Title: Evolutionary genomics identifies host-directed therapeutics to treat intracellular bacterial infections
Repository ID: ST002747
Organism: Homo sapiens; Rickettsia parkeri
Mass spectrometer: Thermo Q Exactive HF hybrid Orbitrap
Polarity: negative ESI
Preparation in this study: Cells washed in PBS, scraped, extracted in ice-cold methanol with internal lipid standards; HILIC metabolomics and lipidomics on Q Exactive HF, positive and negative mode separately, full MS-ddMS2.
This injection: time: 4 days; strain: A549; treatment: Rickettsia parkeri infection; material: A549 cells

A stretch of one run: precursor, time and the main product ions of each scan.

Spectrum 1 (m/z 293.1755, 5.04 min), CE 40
- Large (50-100%): 193.159 221.154 236.105
- Medium (10-50%): 136.088 192.115 220.147 249.186 293.175
- Small (0-10%): 177.090 205.123

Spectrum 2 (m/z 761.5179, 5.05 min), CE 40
- Large (50-100%): 78.958 687.544
- Medium (10-50%): 168.042
- Small (0-10%): 59.012 122.984 674.483

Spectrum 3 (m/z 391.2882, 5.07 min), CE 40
- Large (50-100%): 59.013
- Medium (10-50%): 301.777
- Small (0-10%): 72.946 256.835 301.026 301.809 374.006

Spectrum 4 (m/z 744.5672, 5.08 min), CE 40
- Large (50-100%): 78.958 687.545
- Medium (10-50%): 168.042
- Small (0-10%): 243.910 301.804 375.235 400.823 492.476 522.070 738.160

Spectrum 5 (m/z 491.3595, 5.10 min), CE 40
- Large (50-100%): 301.783
- Medium (10-50%): 65.961 112.124 142.060 227.160 367.231 426.386

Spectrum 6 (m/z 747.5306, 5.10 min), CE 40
- Large (50-100%): 78.958 687.545
- Medium (10-50%): 168.042
- Small (0-10%): 227.200 255.233 281.249 301.795 690.510 747.523

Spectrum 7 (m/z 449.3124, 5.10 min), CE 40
- Large (50-100%): 91.904 92.068 106.949 132.105 173.937 301.788

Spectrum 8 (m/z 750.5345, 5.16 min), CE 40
- Large (50-100%): 227.201 255.233 303.233 690.508
- Medium (10-50%): 78.958 267.233
- Small (0-10%): 59.013 140.011 291.232 464.280

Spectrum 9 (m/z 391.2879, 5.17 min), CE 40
- Large (50-100%): 59.012
- Small (0-10%): 301.770 301.811

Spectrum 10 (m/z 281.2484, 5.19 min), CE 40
- Large (50-100%): 281.248
- Small (0-10%): 70.003

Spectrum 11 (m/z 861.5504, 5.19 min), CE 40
- Large (50-100%): 78.958 283.266 301.770 861.542
- Medium (10-50%): 152.995 279.233 281.248 301.813 536.396 608.767

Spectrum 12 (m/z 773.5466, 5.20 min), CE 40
- Large (50-100%): 253.217 255.233 716.523
- Medium (10-50%): 78.958 227.202 281.249 713.560
- Small (0-10%): 168.043 301.781 611.856

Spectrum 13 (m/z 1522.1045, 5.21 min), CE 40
- Large (50-100%): 253.217 716.525
- Medium (10-50%): 255.233 281.249
- Small (0-10%): 168.043 227.201 301.792 790.559

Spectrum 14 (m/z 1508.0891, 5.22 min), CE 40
- Large (50-100%): 253.217 255.233 716.524 717.527
- Medium (10-50%): 227.202 254.220 256.237 281.249
- Small (0-10%): 301.773 301.817

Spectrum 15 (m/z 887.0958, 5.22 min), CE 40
- Large (50-100%): 78.958 241.012 283.264 305.249
- Medium (10-50%): 96.968 152.995 223.001 419.257 581.309
- Small (0-10%): 301.800

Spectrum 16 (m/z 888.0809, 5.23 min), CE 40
- Large (50-100%): 78.958 283.264
- Medium (10-50%): 96.968 152.995 241.011 284.267 305.248 306.253
- Small (0-10%): 223.001 581.310

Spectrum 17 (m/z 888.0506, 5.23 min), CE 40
- Large (50-100%): 78.958 241.011 283.264 305.248
- Medium (10-50%): 96.968 152.995 223.001 284.267 419.256
- Small (0-10%): 581.310

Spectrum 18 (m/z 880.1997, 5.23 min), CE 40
- Large (50-100%): 62.763 68.662 107.454 125.826 145.048 220.418 583.401

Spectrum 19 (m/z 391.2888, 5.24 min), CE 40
- Large (50-100%): 59.013
- Medium (10-50%): 301.781
- Small (0-10%): 105.172 210.511 217.733

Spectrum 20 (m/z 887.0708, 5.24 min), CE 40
- Large (50-100%): 78.958 283.264 305.248
- Medium (10-50%): 96.968 152.995 223.000 241.011 419.258 581.308
- Small (0-10%): 301.807

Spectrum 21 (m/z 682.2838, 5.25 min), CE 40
- Large (50-100%): 59.013
- Medium (10-50%): 153.811 222.207 301.783

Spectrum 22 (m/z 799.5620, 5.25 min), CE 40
- Large (50-100%): 253.218 281.248 742.540
- Medium (10-50%): 78.958 96.072 301.809 503.969

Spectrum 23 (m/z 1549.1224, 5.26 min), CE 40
- Large (50-100%): 253.217 742.541 743.543
- Medium (10-50%): 254.221 255.233 281.249 282.252 301.809 716.524 717.526

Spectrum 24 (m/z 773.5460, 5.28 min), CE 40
- Large (50-100%): 253.217 255.233
- Medium (10-50%): 78.958 301.775 716.523
- Small (0-10%): 72.886 170.101 253.245 686.519 744.665

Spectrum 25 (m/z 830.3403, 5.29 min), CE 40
- Large (50-100%): 301.788 311.975 395.390 720.371
- Medium (10-50%): 86.021 197.982 471.295

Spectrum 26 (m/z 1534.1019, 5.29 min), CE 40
- Large (50-100%): 253.217 716.525 742.541
- Medium (10-50%): 255.233 281.249
- Small (0-10%): 168.042 301.796 303.391 776.547 802.569

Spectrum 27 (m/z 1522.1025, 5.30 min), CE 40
- Large (50-100%): 253.217 716.524
- Medium (10-50%): 255.233
- Small (0-10%): 168.042 224.069 301.796 689.561 690.567 790.560

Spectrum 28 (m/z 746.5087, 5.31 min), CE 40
- Large (50-100%): 78.958 301.217
- Medium (10-50%): 303.232 377.247 405.277 659.499 746.516
- Small (0-10%): 140.011 257.228 301.777

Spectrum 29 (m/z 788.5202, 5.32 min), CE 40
- Large (50-100%): 78.958 281.248 283.269 327.233
- Medium (10-50%): 152.995 303.232 419.256 437.269 701.511 788.530

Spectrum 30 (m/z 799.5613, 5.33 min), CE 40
- Large (50-100%): 253.217 281.248 742.539
- Medium (10-50%): 77.096 78.958 283.265 301.793 305.248 442.972 799.555

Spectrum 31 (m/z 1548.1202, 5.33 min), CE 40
- Large (50-100%): 253.217 716.525 742.540
- Medium (10-50%): 255.233 281.248
- Small (0-10%): 168.042 224.069 279.234 301.803 816.578

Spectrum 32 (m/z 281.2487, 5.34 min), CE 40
- Large (50-100%): 281.248
- Small (0-10%): 63.096

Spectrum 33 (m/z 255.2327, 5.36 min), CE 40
- Large (50-100%): 255.233
- Small (0-10%): 120.066

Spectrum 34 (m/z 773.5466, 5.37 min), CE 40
- Large (50-100%): 61.987 253.217
- Medium (10-50%): 78.958 255.231 716.524
- Small (0-10%): 332.942 438.096 438.186 557.073 773.541

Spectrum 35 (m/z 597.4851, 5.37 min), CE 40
- Large (50-100%): 61.987
- Small (0-10%): 215.882 301.786 434.439

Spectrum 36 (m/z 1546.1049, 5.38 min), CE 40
- Large (50-100%): 283.264 701.513 788.545
- Medium (10-50%): 152.995 281.249 419.258
- Small (0-10%): 417.240 437.269

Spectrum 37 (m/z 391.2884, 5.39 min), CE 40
- Large (50-100%): 59.012
- Small (0-10%): 174.904 235.866 301.809 315.949 380.947

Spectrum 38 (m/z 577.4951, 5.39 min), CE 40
- Large (50-100%): 59.013 242.748 301.797 534.486

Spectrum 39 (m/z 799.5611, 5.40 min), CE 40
- Large (50-100%): 253.217 281.249 301.791 305.248 742.545
- Medium (10-50%): 59.013 78.958 279.233 283.264 799.556

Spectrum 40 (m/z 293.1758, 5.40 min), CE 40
- Large (50-100%): 221.154 236.105 293.176
- Medium (10-50%): 96.959 136.089 192.115 193.159 220.146 249.186
- Small (0-10%): 205.124

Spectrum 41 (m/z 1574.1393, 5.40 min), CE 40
- Large (50-100%): 281.249 742.540 743.543
- Medium (10-50%): 253.217 255.232 279.233 282.253
- Small (0-10%): 168.043 254.221 280.236

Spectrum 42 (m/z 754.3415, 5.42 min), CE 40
- Large (50-100%): 59.013
- Small (0-10%): 69.083 109.991 177.114 267.061 298.747 301.789

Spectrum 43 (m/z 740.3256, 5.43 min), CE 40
- Large (50-100%): 255.232 256.236 303.232 304.235 305.240
- Medium (10-50%): 78.958 257.240 281.249 301.777 608.734

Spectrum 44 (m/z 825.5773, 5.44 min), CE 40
- Large (50-100%): 279.233 281.249 768.545
- Medium (10-50%): 59.931 78.958 193.146 301.782 404.449 405.190

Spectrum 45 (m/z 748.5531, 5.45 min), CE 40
- Large (50-100%): 227.201
- Medium (10-50%): 59.013 78.958 674.515
- Small (0-10%): 301.215 301.804 340.732 370.422 464.312 505.863

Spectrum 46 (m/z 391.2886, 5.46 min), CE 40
- Large (50-100%): 59.013
- Medium (10-50%): 301.797
- Small (0-10%): 89.129 107.700 342.613

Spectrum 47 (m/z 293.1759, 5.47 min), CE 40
- Large (50-100%): 193.159 221.154 236.105
- Medium (10-50%): 96.960 136.088 192.114 220.146 249.187 293.176
- Small (0-10%): 71.013

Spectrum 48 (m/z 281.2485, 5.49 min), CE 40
- Large (50-100%): 281.248
- Small (0-10%): 87.942

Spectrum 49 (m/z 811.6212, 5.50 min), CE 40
- Large (50-100%): 288.293
- Medium (10-50%): 59.012 78.958 241.217 301.796 737.587
- Small (0-10%): 127.975 303.231 634.901 751.555

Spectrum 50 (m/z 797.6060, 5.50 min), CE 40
- Large (50-100%): 288.292
- Medium (10-50%): 78.958 241.217 301.796 737.584

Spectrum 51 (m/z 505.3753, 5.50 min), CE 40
- Large (50-100%): 59.013
- Small (0-10%): 301.786 331.267 445.352

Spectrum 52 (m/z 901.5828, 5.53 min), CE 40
- Large (50-100%): 78.958 301.798 901.587
- Medium (10-50%): 83.942 152.994 241.012 247.741 297.279 305.246 454.352

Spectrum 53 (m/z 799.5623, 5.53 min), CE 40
- Large (50-100%): 59.013
- Medium (10-50%): 78.958 161.198 255.231 279.231 301.773 301.807 742.541

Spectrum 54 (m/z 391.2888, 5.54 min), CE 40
- Large (50-100%): 59.013
- Medium (10-50%): 301.808
- Small (0-10%): 271.157 301.765 339.982

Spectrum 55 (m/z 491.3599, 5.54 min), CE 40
- Large (50-100%): 53.544 77.622 119.180 133.687 301.787 368.362
- Medium (10-50%): 53.709 54.596 87.576 102.670

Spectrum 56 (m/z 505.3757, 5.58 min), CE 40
- Large (50-100%): 59.013
- Small (0-10%): 301.783 331.270 445.355

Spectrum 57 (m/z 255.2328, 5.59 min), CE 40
- Large (50-100%): 255.233
- Small (0-10%): 179.095

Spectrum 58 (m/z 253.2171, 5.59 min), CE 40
- Large (50-100%): 253.217
- Small (0-10%): 249.979

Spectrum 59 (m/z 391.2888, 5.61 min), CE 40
- Large (50-100%): 59.013
- Medium (10-50%): 301.772
- Small (0-10%): 137.141 301.814

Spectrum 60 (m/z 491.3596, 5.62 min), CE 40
- Large (50-100%): 63.531 63.907 126.184 207.376 301.791

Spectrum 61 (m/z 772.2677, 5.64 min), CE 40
- Large (50-100%): 282.280 327.233
- Medium (10-50%): 78.958 283.243 462.300
- Small (0-10%): 140.011 282.314 326.270 327.276 444.287

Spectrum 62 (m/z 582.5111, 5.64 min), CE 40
- Large (50-100%): 59.012 301.792 522.489
- Medium (10-50%): 66.073 83.068 167.969 177.850 237.224 280.264 293.060

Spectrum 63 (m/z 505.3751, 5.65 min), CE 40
- Large (50-100%): 59.012
- Small (0-10%): 301.798 331.267 445.354

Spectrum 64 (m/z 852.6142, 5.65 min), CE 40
- Large (50-100%): 303.233 778.576
- Medium (10-50%): 78.957 138.013 301.778 301.812 329.249 492.350
- Small (0-10%): 103.997 212.226

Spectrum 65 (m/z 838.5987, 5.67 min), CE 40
- Large (50-100%): 303.234 778.575
- Medium (10-50%): 78.958 301.789 329.251 492.345 563.049
- Small (0-10%): 169.201 211.109 348.799

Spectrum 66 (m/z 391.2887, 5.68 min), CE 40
- Large (50-100%): 59.013
- Small (0-10%): 61.886 301.767 301.802 360.259

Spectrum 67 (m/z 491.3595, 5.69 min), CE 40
- Large (50-100%): 301.799
- Medium (10-50%): 96.917 122.888 235.991 275.913 321.675

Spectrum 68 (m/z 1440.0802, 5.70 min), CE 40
- Large (50-100%): 303.233 722.515
- Medium (10-50%): 436.282
- Small (0-10%): 140.011 196.037 239.238 259.244 301.785 303.193 418.270

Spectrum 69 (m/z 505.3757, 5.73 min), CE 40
- Large (50-100%): 59.013
- Small (0-10%): 301.784 331.266 445.354

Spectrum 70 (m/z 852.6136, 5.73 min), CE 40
- Large (50-100%): 303.233 778.579
- Medium (10-50%): 78.958 301.783
- Small (0-10%): 106.925 189.107 232.812 337.975 343.425 492.345

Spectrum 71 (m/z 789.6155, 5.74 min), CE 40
- Large (50-100%): 78.958
- Medium (10-50%): 152.995 168.042 253.217 281.249 283.264 284.267 702.517 715.576 729.564

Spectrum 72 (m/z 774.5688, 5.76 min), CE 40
- Large (50-100%): 78.958 405.277
- Medium (10-50%): 253.216 301.780 687.536
- Small (0-10%): 59.013 327.233 423.291 700.528 774.558

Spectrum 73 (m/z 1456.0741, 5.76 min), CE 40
- Large (50-100%): 303.233 722.514
- Medium (10-50%): 436.284
- Small (0-10%): 140.011 196.038 239.239 259.244 301.793 418.275

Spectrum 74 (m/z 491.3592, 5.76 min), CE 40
- Large (50-100%): 301.773 301.817
- Medium (10-50%): 82.971 83.115 107.914 120.926 481.508

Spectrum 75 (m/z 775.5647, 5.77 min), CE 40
- Large (50-100%): 78.958
- Medium (10-50%): 168.042 255.233 405.277 406.281 688.539 715.577 718.538
- Small (0-10%): 301.772 301.813

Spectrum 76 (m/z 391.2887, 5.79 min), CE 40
- Large (50-100%): 59.013
- Medium (10-50%): 301.783
- Small (0-10%): 78.006 90.986

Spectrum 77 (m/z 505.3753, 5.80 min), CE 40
- Large (50-100%): 59.013
- Medium (10-50%): 301.787
- Small (0-10%): 218.083 268.856 445.353

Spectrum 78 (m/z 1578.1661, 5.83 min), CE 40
- Large (50-100%): 281.249 744.556
- Medium (10-50%): 255.233
- Small (0-10%): 168.043 301.808 818.590

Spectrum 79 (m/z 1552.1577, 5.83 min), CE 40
- Large (50-100%): 255.233 281.249 718.540 744.556 745.560
- Medium (10-50%): 256.237 282.252 301.790 719.544
- Small (0-10%): 255.264

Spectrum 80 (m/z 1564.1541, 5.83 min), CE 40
- Large (50-100%): 281.249 744.557
- Medium (10-50%): 255.233
- Small (0-10%): 168.043 745.554 804.579

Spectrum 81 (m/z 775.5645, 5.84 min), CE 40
- Large (50-100%): 78.958
- Medium (10-50%): 255.232 301.772 329.248 330.251 405.279 406.284 688.539 775.560
- Small (0-10%): 718.539

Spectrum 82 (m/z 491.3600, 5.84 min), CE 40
- Large (50-100%): 301.790
- Medium (10-50%): 128.067 265.310 276.876 291.190 347.040

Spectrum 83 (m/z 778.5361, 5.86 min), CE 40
- Large (50-100%): 295.264 303.233
- Medium (10-50%): 78.958 140.011 255.233 492.311 718.545 778.543
- Small (0-10%): 259.243 301.787

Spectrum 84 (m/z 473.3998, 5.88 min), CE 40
- Large (50-100%): 473.400
- Small (0-10%): 53.915 76.099 235.959 301.775

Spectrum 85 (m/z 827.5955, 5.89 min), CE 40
- Large (50-100%): 281.248
- Medium (10-50%): 78.958 305.249 770.571
- Small (0-10%): 290.785 301.786 326.661 514.239 753.574

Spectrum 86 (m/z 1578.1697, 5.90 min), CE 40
- Large (50-100%): 281.249 744.556 745.560
- Medium (10-50%): 255.233 256.236 282.252
- Small (0-10%): 168.042 253.217 301.804 819.595

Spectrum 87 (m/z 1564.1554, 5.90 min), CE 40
- Large (50-100%): 281.249 744.556 745.560
- Medium (10-50%): 255.233 282.252
- Small (0-10%): 168.043 253.217 256.236 804.578 805.576

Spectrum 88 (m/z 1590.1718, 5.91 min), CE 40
- Large (50-100%): 281.249 744.556 770.572
- Medium (10-50%): 255.233
- Small (0-10%): 168.042 253.217 804.577 830.590

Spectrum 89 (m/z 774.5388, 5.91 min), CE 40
- Large (50-100%): 78.958 355.264
- Medium (10-50%): 301.782 303.234 329.249 405.278 436.284 687.533 774.545
- Small (0-10%): 152.995

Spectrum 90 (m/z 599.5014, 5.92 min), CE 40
- Large (50-100%): 61.987
- Small (0-10%): 51.969 59.013 301.792 512.942 539.512

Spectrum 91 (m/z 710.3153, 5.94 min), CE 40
- Large (50-100%): 59.013 291.233
- Medium (10-50%): 78.958 277.218
- Small (0-10%): 140.011 163.015 301.774 301.813 305.249 436.283

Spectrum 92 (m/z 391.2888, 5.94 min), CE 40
- Large (50-100%): 59.013
- Small (0-10%): 242.225 301.785 320.318 377.227

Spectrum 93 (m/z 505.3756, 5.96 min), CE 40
- Large (50-100%): 59.013
- Medium (10-50%): 301.781 445.356
- Small (0-10%): 88.112 156.007 258.050 352.156 367.973

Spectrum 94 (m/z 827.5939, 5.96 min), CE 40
- Large (50-100%): 281.248
- Medium (10-50%): 78.958 770.568
- Small (0-10%): 255.232 270.882 307.264

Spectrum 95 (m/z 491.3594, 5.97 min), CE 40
- Large (50-100%): 175.025 192.806 233.774 301.778

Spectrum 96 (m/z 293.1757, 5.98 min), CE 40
- Large (50-100%): 193.159 221.154 236.105
- Medium (10-50%): 136.089 192.115 220.146 249.186 293.177
- Small (0-10%): 71.013 96.959

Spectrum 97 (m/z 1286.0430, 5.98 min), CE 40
- Large (50-100%): 748.530
- Medium (10-50%): 301.218 329.248
- Small (0-10%): 140.011 196.038 285.261 301.776 301.809 436.279 600.117

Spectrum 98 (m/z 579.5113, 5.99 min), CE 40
- Large (50-100%): 536.507
- Medium (10-50%): 86.024 237.220 280.265 301.809 355.291

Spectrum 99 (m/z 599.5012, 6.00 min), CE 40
- Large (50-100%): 61.987
- Medium (10-50%): 301.789
- Small (0-10%): 54.003 59.013 65.006 201.189 539.518

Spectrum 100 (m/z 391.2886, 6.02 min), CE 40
- Large (50-100%): 59.012
- Medium (10-50%): 301.796
- Small (0-10%): 113.858 219.751 338.748
